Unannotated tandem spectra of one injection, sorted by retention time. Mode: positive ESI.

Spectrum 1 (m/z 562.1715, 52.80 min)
mz[88.0361]=100 mz[102.0410]=61 mz[328.8321]=30 mz[544.1801]=28 mz[397.1190]=22 mz[339.8320]=18 mz[406.9050]=18 mz[435.4361]=17 mz[403.8020]=16 mz[545.2081]=16

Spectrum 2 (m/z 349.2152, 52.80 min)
mz[102.1090]=100 mz[147.0390]=33 mz[88.0830]=18 mz[228.9080]=13 mz[148.9061]=11 mz[271.0500]=5 mz[241.2120]=4 mz[225.9260]=4 mz[162.9850]=4 mz[332.0741]=3

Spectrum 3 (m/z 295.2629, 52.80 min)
mz[224.9590]=100 mz[72.9410]=21 mz[91.0250]=20 mz[226.9671]=14 mz[56.9331]=5

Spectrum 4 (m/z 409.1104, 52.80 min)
mz[102.0251]=100 mz[229.0490]=79 mz[271.9700]=78 mz[353.9480]=60 mz[271.0400]=53 mz[230.1030]=34 mz[319.7891]=24 mz[100.9580]=23 mz[357.8121]=20 mz[57.0080]=19

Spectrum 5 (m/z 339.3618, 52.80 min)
mz[339.3580]=100 mz[97.1090]=53 mz[68.9701]=48 mz[56.9790]=40 mz[83.0610]=39 mz[80.9980]=28 mz[111.0030]=27 mz[95.1071]=26 mz[71.0371]=24 mz[85.1080]=23

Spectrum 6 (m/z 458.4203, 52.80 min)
mz[88.0240]=100 mz[127.0520]=84 mz[308.2260]=53 mz[181.0671]=50 mz[203.1681]=38 mz[446.9581]=38 mz[101.9610]=35 mz[440.2561]=28 mz[358.8291]=27 mz[165.0170]=26

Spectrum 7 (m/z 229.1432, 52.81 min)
mz[100.0191]=100 mz[69.0001]=17 mz[55.0211]=14 mz[114.0161]=12 mz[150.9871]=8 mz[88.1000]=8 mz[115.0760]=8 mz[83.0030]=7 mz[57.0031]=6 mz[105.1020]=5

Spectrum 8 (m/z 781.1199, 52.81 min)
mz[552.0010]=100 mz[583.8480]=85 mz[467.9181]=80 mz[184.0790]=65 mz[556.8390]=49 mz[722.4250]=33 mz[552.3770]=31 mz[524.9720]=31 mz[102.0281]=21 mz[509.8101]=18

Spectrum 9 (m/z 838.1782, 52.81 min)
mz[102.1240]=100 mz[552.8431]=71 mz[584.8511]=22 mz[525.7070]=20 mz[183.9921]=18 mz[748.0840]=12 mz[526.0660]=8 mz[424.6590]=8 mz[362.9320]=7 mz[356.4270]=7

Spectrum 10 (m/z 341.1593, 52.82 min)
mz[99.0380]=100 mz[91.0260]=87 mz[72.9650]=80 mz[325.0300]=39 mz[54.9160]=16 mz[71.0540]=9 mz[56.9960]=9 mz[81.0230]=8 mz[95.0370]=7 mz[74.9961]=5

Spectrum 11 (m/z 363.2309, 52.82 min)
mz[148.9940]=100 mz[56.9520]=27 mz[250.9600]=8

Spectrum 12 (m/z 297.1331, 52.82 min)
mz[226.9990]=100 mz[225.0520]=36 mz[91.0890]=31 mz[72.9260]=25 mz[54.9870]=18 mz[56.9620]=18 mz[225.9970]=16 mz[229.0451]=15 mz[81.0260]=12 mz[282.9450]=12

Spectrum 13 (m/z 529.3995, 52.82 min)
mz[102.0940]=100 mz[184.0710]=31 mz[103.1260]=22 mz[511.3600]=6

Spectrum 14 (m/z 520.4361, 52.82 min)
mz[102.1021]=100 mz[184.0510]=29 mz[104.0871]=12 mz[88.9430]=5 mz[280.9741]=4 mz[502.4101]=4 mz[223.9990]=4 mz[158.9510]=4 mz[299.8770]=4 mz[300.2000]=3

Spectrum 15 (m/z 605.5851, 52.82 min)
mz[346.3760]=100 mz[299.1151]=70 mz[570.5870]=66 mz[95.0860]=23 mz[81.0740]=14 mz[134.9440]=13 mz[264.1930]=12 mz[69.0010]=11 mz[83.0350]=8 mz[109.1300]=8

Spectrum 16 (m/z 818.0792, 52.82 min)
mz[552.9510]=100 mz[184.0781]=34 mz[468.8780]=27 mz[510.9200]=24 mz[758.1690]=23 mz[584.8730]=21 mz[495.7910]=20 mz[470.6911]=18 mz[525.9240]=18 mz[356.8300]=16

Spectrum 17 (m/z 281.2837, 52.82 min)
mz[266.8430]=100 mz[73.0640]=94 mz[265.0050]=80 mz[91.1020]=79 mz[267.2251]=44 mz[150.9921]=43 mz[81.1171]=43 mz[56.9310]=38 mz[69.0060]=37 mz[83.0390]=32

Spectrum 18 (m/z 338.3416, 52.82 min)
mz[56.9880]=100 mz[165.1320]=57 mz[83.0530]=51 mz[100.0200]=48 mz[249.0770]=47 mz[276.8880]=43 mz[149.1331]=42 mz[193.0980]=37 mz[209.1290]=37 mz[85.0250]=36

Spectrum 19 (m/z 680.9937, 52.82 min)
mz[557.0900]=100 mz[514.8260]=74 mz[388.6790]=59 mz[487.7620]=47 mz[430.9190]=47 mz[529.8660]=45 mz[429.7090]=35 mz[472.7851]=33 mz[295.0180]=27 mz[225.0531]=26

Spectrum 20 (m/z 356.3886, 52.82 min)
mz[286.0100]=100 mz[72.9631]=74 mz[90.9860]=48 mz[57.0100]=44 mz[249.2600]=32 mz[284.8870]=31 mz[73.9740]=28 mz[85.0050]=19 mz[92.0361]=18 mz[102.0880]=14

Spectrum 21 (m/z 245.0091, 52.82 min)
mz[54.9161]=100 mz[99.0351]=86 mz[84.0390]=70 mz[160.8721]=59 mz[118.9980]=58 mz[82.9730]=52 mz[217.0400]=45 mz[73.0680]=34 mz[175.1680]=31 mz[133.1120]=27

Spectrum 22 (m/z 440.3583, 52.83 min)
mz[88.0830]=100 mz[58.9551]=58 mz[102.1080]=45 mz[423.2840]=43 mz[89.0850]=32 mz[328.0181]=30 mz[283.3390]=25 mz[354.4401]=23 mz[370.7420]=23 mz[340.2290]=21

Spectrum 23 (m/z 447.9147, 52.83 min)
mz[99.0220]=100 mz[208.9510]=47 mz[210.8630]=46 mz[361.8470]=44 mz[320.8400]=37 mz[362.1941]=37 mz[148.9771]=33 mz[225.0731]=28 mz[72.9420]=19 mz[73.9910]=15

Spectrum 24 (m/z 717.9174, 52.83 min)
mz[523.8320]=100 mz[428.8220]=93 mz[495.9560]=58 mz[484.9070]=55 mz[512.9551]=54 mz[400.7550]=52 mz[386.8760]=50 mz[565.8990]=47 mz[580.8181]=42 mz[470.8700]=39

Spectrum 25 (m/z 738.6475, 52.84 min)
mz[184.1261]=100 mz[102.1220]=12 mz[185.1181]=10

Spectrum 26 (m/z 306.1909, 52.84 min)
mz[99.0240]=100 mz[73.0600]=10 mz[264.1060]=9 mz[164.0951]=6 mz[289.0990]=4 mz[69.0400]=3 mz[139.9531]=3 mz[244.2290]=3

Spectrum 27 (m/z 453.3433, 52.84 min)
mz[453.3430]=100 mz[435.3450]=39 mz[210.1051]=7 mz[336.1840]=7 mz[209.1061]=6 mz[142.0761]=5 mz[307.3390]=4 mz[327.0011]=4 mz[411.1581]=4 mz[326.3981]=3

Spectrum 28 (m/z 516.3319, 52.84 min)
mz[102.0820]=100 mz[88.1030]=30 mz[355.2630]=25 mz[119.0710]=13 mz[327.2511]=8 mz[89.9480]=4 mz[135.1071]=3

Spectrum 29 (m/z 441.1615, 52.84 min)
mz[88.1000]=100 mz[371.6801]=62 mz[102.0800]=60 mz[98.9480]=55 mz[353.1121]=28 mz[58.9160]=19 mz[357.7840]=18 mz[399.9090]=12 mz[100.0900]=11 mz[175.1110]=9

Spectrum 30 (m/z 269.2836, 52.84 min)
mz[99.0650]=100 mz[54.9240]=31 mz[56.9870]=8 mz[83.0100]=4 mz[80.9990]=4 mz[69.0320]=4 mz[125.0900]=3 mz[111.0870]=3

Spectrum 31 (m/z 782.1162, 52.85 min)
mz[184.1001]=100 mz[88.1001]=26 mz[552.8920]=15 mz[525.9041]=7 mz[584.9600]=5 mz[384.8820]=4 mz[469.0560]=3

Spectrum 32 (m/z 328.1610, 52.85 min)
mz[239.0420]=100 mz[221.0750]=80 mz[224.9790]=38 mz[91.0980]=12 mz[98.9790]=12 mz[226.9911]=7 mz[73.0920]=7 mz[233.9970]=6 mz[56.9900]=6 mz[111.0440]=4

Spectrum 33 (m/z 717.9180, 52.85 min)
mz[184.0240]=100 mz[524.9271]=57 mz[470.9951]=42 mz[528.6620]=41 mz[539.1951]=40 mz[581.8751]=37 mz[546.2560]=34 mz[513.8280]=32 mz[500.8101]=32 mz[527.0560]=32

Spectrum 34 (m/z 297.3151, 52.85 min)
mz[227.0090]=100 mz[225.0670]=33 mz[91.0440]=30 mz[73.0370]=30 mz[56.9740]=27 mz[54.8920]=20 mz[228.9320]=15 mz[282.9601]=14 mz[97.0600]=14 mz[69.0020]=13

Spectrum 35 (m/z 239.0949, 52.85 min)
mz[221.9761]=100 mz[158.0670]=49 mz[103.0920]=44 mz[91.0520]=36 mz[56.9500]=30 mz[72.9690]=28 mz[92.0790]=22 mz[197.9431]=21 mz[44.9771]=21 mz[97.0590]=16

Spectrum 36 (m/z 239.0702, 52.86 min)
mz[221.1420]=100 mz[102.1171]=89 mz[91.0380]=69 mz[72.9821]=47 mz[44.9781]=45 mz[104.9980]=34 mz[56.9211]=26 mz[88.9641]=25 mz[109.0971]=17 mz[210.9090]=13

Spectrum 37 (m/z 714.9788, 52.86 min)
mz[383.7690]=100 mz[467.7080]=89 mz[121.0120]=59 mz[520.7970]=57 mz[513.7581]=56 mz[493.7830]=53 mz[590.8870]=53 mz[510.0010]=46 mz[535.8390]=44 mz[562.9000]=41

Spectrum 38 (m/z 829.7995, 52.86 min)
mz[570.5780]=100 mz[184.0130]=30 mz[523.5120]=25 mz[123.1410]=8 mz[95.1120]=7 mz[646.4150]=5 mz[524.0750]=5 mz[569.6190]=4 mz[340.9560]=4 mz[646.7310]=4

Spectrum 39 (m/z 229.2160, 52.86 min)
mz[100.0770]=100 mz[69.0570]=35 mz[54.9501]=26 mz[94.9831]=19 mz[114.0281]=18 mz[109.0420]=17 mz[211.1080]=16 mz[82.9930]=15 mz[151.0570]=14 mz[108.1281]=12

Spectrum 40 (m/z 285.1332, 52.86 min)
mz[56.9711]=100 mz[268.8640]=82 mz[99.0230]=62 mz[143.0340]=50 mz[70.9610]=38 mz[62.9251]=38 mz[269.2260]=37 mz[271.0221]=36 mz[88.9870]=35 mz[81.0650]=34

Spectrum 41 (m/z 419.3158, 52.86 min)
mz[171.1260]=100 mz[172.0770]=66 mz[70.9160]=55 mz[85.1070]=43 mz[149.0691]=42 mz[102.0940]=28 mz[72.0820]=25 mz[57.0451]=24 mz[150.0280]=22 mz[86.0021]=18

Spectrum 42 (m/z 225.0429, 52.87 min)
mz[55.0271]=100 mz[83.0981]=46 mz[73.0220]=19 mz[209.0840]=3 mz[71.0401]=3 mz[95.0050]=3

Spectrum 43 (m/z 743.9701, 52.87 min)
mz[620.9490]=100 mz[538.9221]=86 mz[511.7350]=56 mz[454.7831]=53 mz[427.7600]=36 mz[525.7980]=30 mz[469.6941]=24 mz[497.1370]=20 mz[496.7010]=19 mz[701.9410]=15

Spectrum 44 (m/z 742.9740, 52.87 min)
mz[537.9870]=100 mz[619.8610]=83 mz[495.8940]=28 mz[510.8790]=28 mz[468.8480]=24 mz[184.1050]=22 mz[510.0150]=18 mz[482.8271]=17 mz[681.3691]=17 mz[453.9920]=16

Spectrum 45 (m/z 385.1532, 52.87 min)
mz[226.9900]=100 mz[225.0630]=77 mz[300.9890]=44 mz[226.0240]=42 mz[240.9650]=38 mz[239.1280]=35 mz[167.0700]=32 mz[223.0320]=28 mz[299.0800]=27 mz[72.9970]=27

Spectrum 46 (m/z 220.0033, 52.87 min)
mz[96.0460]=100 mz[94.9610]=96 mz[177.9370]=68 mz[142.0590]=43 mz[76.9571]=32 mz[105.1000]=24 mz[140.8690]=21 mz[204.0620]=20 mz[159.9920]=14 mz[205.1730]=13

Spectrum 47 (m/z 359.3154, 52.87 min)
mz[99.0160]=100 mz[100.0510]=38 mz[270.0680]=18 mz[341.3300]=16 mz[56.9260]=12 mz[96.9660]=9 mz[94.9990]=9 mz[85.0970]=8 mz[73.0760]=7 mz[71.0540]=7

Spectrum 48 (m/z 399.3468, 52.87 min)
mz[88.0630]=100 mz[358.6670]=34 mz[356.9401]=30 mz[249.1670]=23 mz[57.0130]=22 mz[277.1850]=19 mz[267.0821]=18 mz[111.0001]=18 mz[100.9990]=16 mz[102.0310]=16

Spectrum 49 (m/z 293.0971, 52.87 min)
mz[123.0471]=100 mz[101.1050]=91 mz[149.0270]=20 mz[56.8941]=15 mz[59.0280]=14 mz[83.0080]=14 mz[233.1570]=12 mz[237.2000]=9 mz[163.0251]=8 mz[135.0000]=8

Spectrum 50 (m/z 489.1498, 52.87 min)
mz[104.9961]=100 mz[411.1591]=56 mz[418.9850]=47 mz[74.0820]=33 mz[400.9090]=30 mz[123.0880]=27 mz[91.0030]=19 mz[410.8470]=16 mz[366.2421]=15 mz[167.1280]=12

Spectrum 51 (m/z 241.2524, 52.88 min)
mz[102.1001]=100 mz[222.9830]=65 mz[56.9730]=59 mz[68.9250]=55 mz[83.0160]=53 mz[105.0300]=39 mz[95.0790]=38 mz[111.1300]=32 mz[81.1110]=29 mz[71.0011]=29

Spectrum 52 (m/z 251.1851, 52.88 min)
mz[102.0810]=100 mz[235.2100]=74 mz[58.9341]=74 mz[56.9480]=47 mz[196.0611]=38 mz[234.0840]=33 mz[101.0170]=27 mz[59.9850]=23 mz[149.8890]=20 mz[87.9921]=18

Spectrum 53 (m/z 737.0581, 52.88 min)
mz[102.1220]=100 mz[526.9041]=15 mz[554.1330]=14 mz[553.7550]=14 mz[427.8930]=11 mz[585.8840]=10 mz[383.6601]=8 mz[511.9450]=8 mz[484.0860]=8 mz[483.7380]=7

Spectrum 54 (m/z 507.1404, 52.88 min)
mz[123.0941]=100 mz[353.7740]=50 mz[123.9960]=31 mz[490.2791]=19 mz[423.6800]=13 mz[479.5470]=13 mz[382.0280]=11 mz[102.1090]=11 mz[81.0221]=11 mz[395.9090]=10

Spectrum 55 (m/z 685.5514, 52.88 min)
mz[570.5290]=100 mz[358.7890]=23 mz[356.0370]=20 mz[360.0830]=18 mz[354.8930]=16 mz[102.0650]=14 mz[430.4030]=10 mz[239.2070]=9 mz[298.9740]=8 mz[429.9680]=8

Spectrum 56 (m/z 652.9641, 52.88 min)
mz[514.0430]=100 mz[613.9820]=77 mz[555.8021]=70 mz[429.7551]=63 mz[528.9720]=61 mz[403.6880]=48 mz[552.8130]=44 mz[566.7710]=39 mz[486.0060]=39 mz[553.5280]=37

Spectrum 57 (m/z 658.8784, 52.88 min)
mz[507.1541]=100 mz[506.6950]=59 mz[533.6360]=57 mz[615.4380]=51 mz[427.8170]=45 mz[604.0730]=41 mz[411.3160]=39 mz[449.8530]=38 mz[547.9310]=35 mz[557.7560]=31

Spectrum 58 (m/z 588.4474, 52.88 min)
mz[88.0811]=100 mz[102.1390]=40 mz[570.3600]=14 mz[97.0490]=12 mz[377.7721]=12 mz[266.7680]=10 mz[89.1031]=10 mz[68.9741]=9 mz[371.6501]=9 mz[347.2241]=8

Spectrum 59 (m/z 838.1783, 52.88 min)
mz[554.8320]=100 mz[586.9861]=54 mz[512.8500]=39 mz[184.0540]=26 mz[527.8630]=26 mz[428.7381]=25 mz[510.0131]=24 mz[798.1340]=24 mz[334.2861]=24 mz[402.6911]=20

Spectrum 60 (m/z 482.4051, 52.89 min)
mz[89.1020]=100 mz[132.9900]=88 mz[398.7180]=60 mz[283.2780]=43 mz[390.3660]=39 mz[282.8970]=34 mz[354.7371]=33 mz[57.0080]=32 mz[227.1331]=27 mz[177.1111]=26

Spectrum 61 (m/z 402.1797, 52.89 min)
mz[296.0900]=100 mz[226.0340]=94 mz[225.1070]=93 mz[240.0461]=69 mz[99.1080]=66 mz[300.0540]=46 mz[238.9880]=43 mz[222.0540]=39 mz[221.0470]=34 mz[100.0640]=23

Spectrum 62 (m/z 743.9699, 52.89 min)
mz[540.8640]=100 mz[513.7040]=57 mz[498.7161]=46 mz[623.0580]=41 mz[456.7310]=39 mz[622.6520]=29 mz[471.7420]=24 mz[183.9391]=23 mz[485.9550]=21 mz[286.1440]=19

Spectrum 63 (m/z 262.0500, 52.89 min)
mz[177.9220]=100 mz[99.0340]=58 mz[159.8881]=19 mz[158.8941]=18 mz[114.9010]=15 mz[189.9300]=14 mz[171.0440]=13 mz[173.0380]=12 mz[233.9801]=11 mz[160.9311]=10

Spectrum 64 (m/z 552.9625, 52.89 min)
mz[426.8530]=100 mz[468.9020]=66 mz[385.0490]=66 mz[356.7750]=40 mz[510.8940]=26 mz[239.0670]=6 mz[383.7200]=6 mz[425.7250]=5 mz[297.0150]=4 mz[355.9720]=4

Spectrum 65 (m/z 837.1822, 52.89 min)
mz[184.1060]=100 mz[551.8700]=82 mz[584.1080]=48 mz[356.9420]=31 mz[428.7010]=30 mz[168.0471]=30 mz[470.8170]=20 mz[295.0871]=20 mz[509.7960]=19 mz[654.5521]=18

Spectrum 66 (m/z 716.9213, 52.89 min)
mz[427.8810]=100 mz[469.7760]=77 mz[512.0890]=65 mz[511.7001]=63 mz[384.7860]=63 mz[543.9100]=61 mz[385.7761]=61 mz[606.9610]=60 mz[515.9351]=55 mz[522.7921]=50

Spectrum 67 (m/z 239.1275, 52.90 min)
mz[102.1401]=100 mz[221.0310]=79 mz[91.0940]=66 mz[44.9281]=58 mz[73.0321]=43 mz[89.0360]=30 mz[105.0151]=29 mz[56.9860]=28 mz[95.0970]=16 mz[109.0810]=16

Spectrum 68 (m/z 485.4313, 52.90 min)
mz[58.9511]=100 mz[401.6940]=39 mz[385.0391]=32 mz[374.1841]=32 mz[356.7111]=24 mz[357.7460]=22 mz[401.2711]=18 mz[357.4220]=14 mz[202.1000]=14 mz[123.1320]=10

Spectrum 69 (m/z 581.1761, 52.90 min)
mz[423.8690]=100 mz[381.8160]=91 mz[411.9870]=79 mz[381.3600]=65 mz[465.8080]=57 mz[507.8410]=39 mz[197.1110]=39 mz[353.8610]=37 mz[339.8231]=37 mz[412.3300]=35

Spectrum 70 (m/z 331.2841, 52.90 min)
mz[98.9510]=100 mz[57.0451]=29 mz[91.0411]=28 mz[270.9321]=25 mz[313.3150]=20 mz[229.0970]=19 mz[148.9410]=19 mz[94.9840]=18 mz[71.0450]=15 mz[256.8890]=14

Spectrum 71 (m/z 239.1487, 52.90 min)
mz[237.1120]=100 mz[58.9230]=51 mz[56.9901]=36 mz[95.0820]=31 mz[120.9680]=31 mz[109.1100]=26 mz[219.9731]=21 mz[80.9720]=21 mz[93.0350]=21 mz[161.1411]=17

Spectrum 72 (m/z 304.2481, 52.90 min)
mz[111.1441]=100 mz[68.9530]=43 mz[113.0520]=15 mz[99.1070]=6 mz[88.0470]=4 mz[224.9701]=4 mz[56.9880]=4 mz[74.0090]=4 mz[55.0090]=4 mz[102.0680]=3

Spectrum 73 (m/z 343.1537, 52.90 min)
mz[163.0280]=100 mz[105.0281]=95 mz[73.0110]=85 mz[91.0930]=59 mz[326.9070]=30 mz[93.1311]=23 mz[74.9220]=19 mz[54.9720]=18 mz[111.1431]=17 mz[74.0851]=16

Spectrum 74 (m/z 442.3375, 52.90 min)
mz[88.0250]=100 mz[59.0101]=33 mz[98.9771]=20 mz[59.9450]=6 mz[56.9401]=5 mz[117.0721]=4 mz[400.2280]=4 mz[291.1480]=4 mz[295.1980]=4 mz[425.4690]=4

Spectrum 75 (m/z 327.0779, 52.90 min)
mz[239.0421]=100 mz[221.0910]=90 mz[225.0591]=30 mz[98.9570]=15 mz[56.9450]=10 mz[226.9550]=8 mz[91.0771]=7 mz[72.9791]=7 mz[102.1170]=5 mz[68.9701]=4

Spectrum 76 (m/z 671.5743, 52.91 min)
mz[303.3610]=100 mz[661.9970]=46 mz[615.8060]=35 mz[639.6031]=29 mz[88.0670]=24 mz[611.2230]=23 mz[501.1380]=22 mz[369.0650]=19 mz[143.1430]=18 mz[298.1071]=18

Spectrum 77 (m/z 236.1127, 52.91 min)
mz[219.0421]=100 mz[57.0421]=92 mz[180.0410]=71 mz[95.0830]=58 mz[179.0730]=41 mz[102.1141]=36 mz[58.0181]=18 mz[140.8140]=18 mz[141.1311]=18 mz[218.1180]=15

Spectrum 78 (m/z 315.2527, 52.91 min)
mz[139.1180]=100 mz[91.0340]=70 mz[149.0210]=68 mz[203.0940]=64 mz[121.0940]=49 mz[226.0310]=48 mz[81.0491]=48 mz[91.9760]=44 mz[57.0751]=36 mz[54.9410]=35

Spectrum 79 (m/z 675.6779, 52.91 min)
mz[509.8650]=100 mz[552.0391]=97 mz[369.3550]=81 mz[467.8930]=79 mz[184.0571]=54 mz[524.9540]=50 mz[355.7690]=38 mz[425.6650]=37 mz[383.9601]=28 mz[426.0680]=27

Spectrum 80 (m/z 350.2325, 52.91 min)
mz[102.1051]=100 mz[294.1381]=75 mz[350.2291]=65 mz[252.2070]=46 mz[164.0180]=39 mz[98.9580]=32 mz[233.9820]=26 mz[74.0451]=22 mz[206.0840]=19 mz[147.0920]=19

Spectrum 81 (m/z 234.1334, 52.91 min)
mz[56.9821]=100 mz[179.1451]=93 mz[118.0850]=10 mz[123.0990]=6 mz[94.9881]=6 mz[101.0400]=3 mz[217.1141]=3 mz[105.0330]=3 mz[109.0970]=3

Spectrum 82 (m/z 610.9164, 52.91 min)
mz[356.0951]=100 mz[354.9190]=49 mz[355.3220]=28 mz[510.9020]=12 mz[239.0120]=12 mz[468.7610]=12 mz[240.1051]=12 mz[221.0030]=10 mz[345.9540]=9 mz[299.0080]=9

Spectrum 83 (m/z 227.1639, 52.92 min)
mz[54.9501]=100 mz[83.0940]=47 mz[72.9871]=20

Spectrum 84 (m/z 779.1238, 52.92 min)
mz[102.0850]=100 mz[513.8831]=53 mz[545.8990]=48 mz[593.3430]=39 mz[512.6691]=36 mz[518.3271]=28 mz[508.2621]=26 mz[718.9291]=24 mz[487.0940]=23 mz[582.0740]=22

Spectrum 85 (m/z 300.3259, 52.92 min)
mz[71.0310]=100 mz[85.9600]=87 mz[133.1270]=77 mz[56.9760]=70 mz[84.9780]=69 mz[121.0771]=67 mz[282.2210]=65 mz[68.9440]=65 mz[281.8830]=54 mz[254.1320]=50

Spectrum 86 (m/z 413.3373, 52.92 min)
mz[70.9450]=100 mz[85.1110]=91 mz[57.0390]=83 mz[83.0531]=76 mz[111.0860]=69 mz[88.0770]=66 mz[358.1741]=65 mz[129.0741]=64 mz[385.7321]=63 mz[385.2870]=57

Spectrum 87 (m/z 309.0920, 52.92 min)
mz[59.0650]=100 mz[123.0550]=33 mz[57.0181]=13 mz[117.0991]=9 mz[212.8950]=5

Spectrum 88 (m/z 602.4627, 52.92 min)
mz[102.0820]=100 mz[412.8620]=22 mz[426.3140]=20 mz[454.7290]=16 mz[121.0810]=12 mz[511.4520]=10 mz[123.0780]=9 mz[149.0661]=9 mz[455.0830]=8 mz[496.9810]=8

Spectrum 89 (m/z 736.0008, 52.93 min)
mz[551.8590]=100 mz[88.0460]=69 mz[467.8530]=63 mz[525.0430]=45 mz[584.0150]=42 mz[73.9921]=38 mz[552.2530]=29 mz[509.6920]=26 mz[482.9010]=24 mz[425.8150]=24

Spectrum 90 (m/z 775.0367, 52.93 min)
mz[510.0020]=100 mz[315.3220]=92 mz[541.9531]=64 mz[513.7480]=54 mz[314.3101]=54 mz[425.7760]=46 mz[577.9770]=33 mz[715.0760]=32 mz[604.9661]=25 mz[426.1691]=25

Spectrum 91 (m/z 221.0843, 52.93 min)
mz[149.0271]=100 mz[73.0130]=22 mz[91.0120]=18 mz[92.9930]=13 mz[209.0331]=10 mz[75.0040]=9 mz[56.9170]=5 mz[177.0470]=4 mz[121.0680]=4 mz[73.9420]=4

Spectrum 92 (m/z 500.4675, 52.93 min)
mz[74.0380]=100 mz[102.0851]=59 mz[58.9121]=13 mz[203.1940]=5 mz[115.0200]=4 mz[359.0311]=4 mz[387.0431]=3

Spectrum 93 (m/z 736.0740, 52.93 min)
mz[102.1060]=100 mz[88.1000]=29 mz[524.8860]=17 mz[551.9301]=16 mz[510.2610]=11 mz[620.9620]=9 mz[509.7370]=8 mz[584.0880]=7 mz[384.0181]=7 mz[657.9740]=7

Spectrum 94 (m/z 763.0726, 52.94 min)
mz[102.1250]=100 mz[286.0590]=15 mz[426.4781]=11 mz[687.3090]=10 mz[433.4651]=10 mz[619.9761]=10 mz[572.6800]=9 mz[382.7061]=9 mz[417.8560]=8 mz[454.4410]=8

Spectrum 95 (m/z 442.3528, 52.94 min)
mz[88.0971]=100 mz[99.0770]=70 mz[59.0300]=37 mz[102.0450]=33 mz[353.0391]=26 mz[99.9901]=13 mz[117.1330]=11 mz[59.9760]=8 mz[122.9790]=7 mz[343.1281]=7

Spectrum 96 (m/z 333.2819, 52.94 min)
mz[197.0001]=100 mz[57.0240]=70 mz[149.0490]=54 mz[291.0050]=45 mz[133.0370]=44 mz[315.1331]=44 mz[273.0770]=38 mz[119.0711]=36 mz[305.1861]=32 mz[97.0680]=32

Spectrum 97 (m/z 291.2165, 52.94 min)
mz[121.0480]=100 mz[197.0320]=36 mz[56.9930]=29 mz[105.0590]=20 mz[58.9391]=17 mz[273.1270]=15 mz[148.9971]=14 mz[123.1000]=12 mz[179.1840]=12 mz[163.0851]=11

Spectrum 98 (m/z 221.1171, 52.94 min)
mz[73.0421]=100 mz[91.0201]=97 mz[92.0040]=57 mz[74.0040]=49 mz[162.0191]=10 mz[87.0141]=9 mz[88.1010]=8 mz[204.1140]=7 mz[207.9740]=6 mz[180.2020]=5

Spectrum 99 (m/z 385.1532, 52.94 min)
mz[129.0421]=100 mz[111.0110]=66 mz[147.0010]=50 mz[355.0880]=42 mz[285.0251]=24 mz[227.9920]=20 mz[56.9891]=19 mz[72.9180]=16 mz[227.0051]=15 mz[300.2331]=15

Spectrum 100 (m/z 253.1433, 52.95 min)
mz[197.1060]=100 mz[98.9770]=92 mz[57.0030]=71 mz[140.9460]=64 mz[95.1161]=47 mz[81.0860]=36 mz[97.0740]=29 mz[121.0840]=23 mz[123.1260]=23 mz[109.1101]=22

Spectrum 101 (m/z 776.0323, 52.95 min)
mz[510.9810]=100 mz[542.8630]=73 mz[426.8391]=62 mz[514.8231]=49 mz[716.0571]=49 mz[578.9830]=48 mz[483.8560]=37 mz[468.7740]=34 mz[605.9260]=33 mz[441.7160]=29

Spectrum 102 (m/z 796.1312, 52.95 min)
mz[553.0140]=100 mz[184.0530]=54 mz[584.9340]=27 mz[525.8831]=27 mz[468.8850]=24 mz[511.0780]=21 mz[441.8560]=15 mz[427.2581]=12 mz[557.8920]=11 mz[413.8321]=9

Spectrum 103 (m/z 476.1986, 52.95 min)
mz[141.9880]=100 mz[372.0830]=93 mz[88.0411]=84 mz[241.0791]=74 mz[298.1371]=72 mz[240.0060]=68 mz[223.0890]=46 mz[371.1700]=46 mz[302.0001]=40 mz[239.0460]=40

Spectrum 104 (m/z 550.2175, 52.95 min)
mz[384.7760]=100 mz[426.8000]=70 mz[468.8540]=42 mz[510.9500]=15 mz[356.9980]=14 mz[241.0511]=10 mz[239.1660]=9 mz[383.7000]=9 mz[223.1250]=8 mz[240.2420]=8

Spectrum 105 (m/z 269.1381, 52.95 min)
mz[99.0280]=100 mz[99.9430]=48 mz[54.9000]=46 mz[71.0390]=18 mz[158.0660]=15 mz[55.9280]=9 mz[83.0450]=7 mz[88.1030]=6 mz[168.0721]=5 mz[180.1911]=5

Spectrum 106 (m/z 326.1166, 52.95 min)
mz[241.9370]=100 mz[326.1200]=24 mz[58.9981]=15 mz[88.1241]=7 mz[56.9690]=6 mz[182.8960]=6 mz[283.9881]=6 mz[85.1170]=3 mz[228.0350]=3

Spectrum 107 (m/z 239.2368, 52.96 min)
mz[221.1100]=100 mz[73.0881]=57 mz[91.0331]=53 mz[44.9041]=35 mz[105.0320]=30 mz[56.9691]=27 mz[89.0050]=24 mz[210.9861]=17 mz[123.1430]=13 mz[133.0970]=10

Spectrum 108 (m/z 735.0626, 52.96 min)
mz[551.0600]=100 mz[466.8040]=87 mz[523.9670]=74 mz[87.9850]=54 mz[509.1490]=53 mz[354.6840]=34 mz[465.7380]=33 mz[467.1510]=30 mz[583.1200]=28 mz[617.9570]=28

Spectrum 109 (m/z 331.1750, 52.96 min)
mz[98.9771]=100 mz[271.1030]=17 mz[228.9420]=15 mz[56.9470]=13 mz[85.0180]=9 mz[148.9691]=8 mz[91.0351]=7 mz[54.9450]=6 mz[94.9950]=6 mz[116.9751]=5

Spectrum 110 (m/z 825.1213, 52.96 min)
mz[102.0940]=100 mz[88.0741]=93 mz[551.5150]=87 mz[586.0110]=34 mz[553.7040]=30 mz[547.8650]=24 mz[527.0100]=24 mz[554.1190]=23 mz[530.1950]=23 mz[510.7240]=18

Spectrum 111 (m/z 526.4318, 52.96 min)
mz[89.0030]=100 mz[133.0680]=65 mz[327.2390]=59 mz[102.1420]=45 mz[177.2260]=43 mz[334.7590]=21 mz[473.3611]=21 mz[184.1540]=19 mz[71.0500]=17 mz[469.8380]=17

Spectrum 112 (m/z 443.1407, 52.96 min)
mz[203.1320]=100 mz[185.0661]=26 mz[139.0970]=15 mz[71.0291]=10 mz[57.0150]=7 mz[202.7610]=5 mz[121.1570]=4 mz[240.0140]=4 mz[239.0550]=4

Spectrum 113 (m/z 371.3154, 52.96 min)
mz[287.0280]=100 mz[91.0471]=78 mz[73.0520]=56 mz[357.0890]=42 mz[129.0200]=33 mz[284.9650]=26 mz[111.0430]=23 mz[93.0680]=21 mz[92.0170]=17 mz[148.9440]=16

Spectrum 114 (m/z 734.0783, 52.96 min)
mz[102.1221]=100 mz[549.9700]=43 mz[184.0641]=33 mz[522.7291]=22 mz[74.0340]=15 mz[716.1280]=15 mz[427.1001]=14 mz[511.0100]=13 mz[381.8270]=12 mz[494.8100]=11

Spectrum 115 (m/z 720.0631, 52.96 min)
mz[88.0721]=100 mz[525.8550]=21 mz[497.8100]=20 mz[487.1611]=16 mz[582.7261]=12 mz[487.7830]=12 mz[512.7841]=11 mz[567.7520]=11 mz[481.8820]=10 mz[564.0450]=10

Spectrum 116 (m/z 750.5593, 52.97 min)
mz[183.9921]=100 mz[361.2960]=13 mz[87.9731]=12 mz[392.2501]=8 mz[569.6901]=4

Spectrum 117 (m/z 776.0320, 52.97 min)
mz[102.0760]=100 mz[513.2640]=77 mz[580.9531]=70 mz[544.9190]=68 mz[470.8361]=59 mz[718.0450]=56 mz[512.8611]=56 mz[528.8880]=43 mz[428.7700]=42 mz[607.9390]=41

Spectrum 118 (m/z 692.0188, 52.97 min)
mz[550.0090]=100 mz[507.8940]=64 mz[582.1080]=37 mz[423.7110]=31 mz[424.1340]=24 mz[522.8160]=21 mz[631.7861]=20 mz[465.8391]=19 mz[481.9290]=17 mz[381.7881]=15

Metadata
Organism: Homo sapiens
Instrument: Orbitrap Eclipse
Sample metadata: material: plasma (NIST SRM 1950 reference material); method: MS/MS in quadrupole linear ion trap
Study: Maximizing MS/MS Acquisition for Lipidomics Using Capillary Separation and Orbitrap Tribrid Mass Spectrometer
